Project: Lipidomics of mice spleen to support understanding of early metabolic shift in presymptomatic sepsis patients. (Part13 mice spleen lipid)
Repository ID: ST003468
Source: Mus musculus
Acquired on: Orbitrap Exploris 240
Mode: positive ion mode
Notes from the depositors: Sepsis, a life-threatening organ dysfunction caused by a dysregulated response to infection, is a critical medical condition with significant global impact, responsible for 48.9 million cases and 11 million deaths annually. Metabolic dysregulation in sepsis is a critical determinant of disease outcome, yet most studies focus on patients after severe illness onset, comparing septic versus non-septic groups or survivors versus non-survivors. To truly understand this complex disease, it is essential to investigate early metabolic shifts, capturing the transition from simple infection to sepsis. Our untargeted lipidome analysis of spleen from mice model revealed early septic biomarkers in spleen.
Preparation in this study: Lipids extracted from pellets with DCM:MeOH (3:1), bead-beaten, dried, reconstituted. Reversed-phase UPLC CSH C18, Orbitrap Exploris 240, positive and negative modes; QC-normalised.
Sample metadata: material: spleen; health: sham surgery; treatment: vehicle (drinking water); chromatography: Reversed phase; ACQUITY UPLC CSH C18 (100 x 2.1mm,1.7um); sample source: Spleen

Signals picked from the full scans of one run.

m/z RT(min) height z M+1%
1444.707 14.68 5.4e5 2 275
355.070 14.68 5.3e5 - -
359.029 14.68 5.2e5 - -
1446.094 14.68 4.7e5 - -
1457.416 14.68 3.7e5 1 97
883.699 14.68 3.6e5 - -
1470.430 14.69 4.1e6 1 125
1419.277 14.69 2.0e6 1 70
1412.371 14.69 8.4e5 - -
1469.426 14.69 7.3e5 - -
203.081 14.69 4.2e5 - -
1416.278 14.70 1.9e6 1 116
846.695 14.70 7.8e5 1 51
1415.375 14.72 8.0e5 - -
879.748 14.72 3.8e5 - -
872.709 14.74 6.1e5 1 44
1357.315 14.75 1.6e6 1 100
996.309 14.75 7.2e5 1 100
1200.410 14.75 6.3e5 1 117
966.263 14.76 1.9e6 1 91
1413.373 14.76 9.1e5 1 96
925.689 14.76 7.3e5 1 59
1172.376 14.76 3.5e5 1 90
904.759 14.77 2.7e6 1 58
909.716 14.77 1.7e6 1 61
1472.338 14.77 8.7e5 1 143
846.293 14.77 8.1e5 - -
847.293 14.77 7.3e5 1 66
946.806 14.77 6.1e5 1 71
867.705 14.77 3.6e5 1 52
930.775 14.78 4.3e6 1 58
935.732 14.78 2.8e6 1 59
607.566 14.78 2.5e6 1 39
1418.277 14.78 2.4e6 - -
684.650 14.78 1.7e6 1 44
341.305 14.78 1.3e6 1 23
960.821 14.78 1.2e6 1 55
951.705 14.78 9.9e5 1 64
972.823 14.78 8.8e5 1 82
625.577 14.78 7.0e5 1 43
715.545 14.78 6.6e5 1 55
696.614 14.78 5.7e5 1 47
862.749 14.78 4.8e5 1 53
709.529 14.78 4.5e5 1 52
698.666 14.78 4.4e5 1 62
1288.103 14.78 3.6e5 1 98
670.634 14.79 1.3e6 1 45
986.838 14.79 1.2e6 1 72
958.806 14.79 1.1e6 1 71
889.769 14.79 7.3e5 - -
1308.384 14.79 4.1e5 1 127
1425.447 14.79 3.3e5 1 111
893.720 14.80 1.0e6 1 51
694.635 14.80 7.2e5 1 46
668.620 14.81 8.2e5 1 47
673.575 14.81 6.8e5 1 42
1149.326 14.81 3.9e5 - -
722.629 14.81 3.3e5 1 49
916.797 14.82 6.3e5 - -
944.829 14.82 3.6e5 1 49
1236.323 14.82 3.4e5 - -
888.765 14.83 1.1e6 - -
1368.184 14.85 2.1e6 1 132
1426.245 14.85 1.9e6 1 73
1304.427 14.85 1.4e6 1 114
1424.246 14.85 1.1e6 1 124
1160.184 14.85 9.8e5 1 87
1303.420 14.85 7.0e5 - -
203.086 14.85 4.1e5 - -
1290.421 14.86 2.1e6 1 126
914.782 14.86 1.7e6 1 62
919.736 14.86 1.1e6 1 58
1250.235 14.86 8.2e5 1 91
1295.285 14.86 6.7e5 1 93
1159.184 14.86 6.2e5 - -
634.649 14.86 6.0e5 1 45
1249.234 14.86 5.7e5 - -
1263.546 14.86 5.1e5 1 100
1263.197 14.86 5.1e5 1 111
1284.325 14.86 4.8e5 1 85
997.310 14.86 4.4e5 1 74
1187.304 14.86 4.2e5 1 59
707.738 14.86 3.9e5 - -
1429.352 14.86 3.6e5 1 93
1329.319 14.86 3.4e5 1 39
359.028 14.86 3.4e5 - -
1458.232 14.87 3.9e6 1 127
299.062 14.87 3.9e5 - -
996.309 14.87 3.7e5 - -
1279.333 14.89 2.1e6 1 99
1278.333 14.89 1.6e6 - -
1334.395 14.89 6.2e5 1 125
1204.348 14.89 4.0e5 1 115
720.650 14.89 3.5e5 1 50
1036.341 14.90 7.4e5 1 96
1416.374 14.90 4.8e5 - -
650.645 14.91 3.0e6 1 47
672.627 14.91 2.1e6 1 45
723.734 14.91 9.4e5 1 48
632.634 14.91 8.2e5 1 56
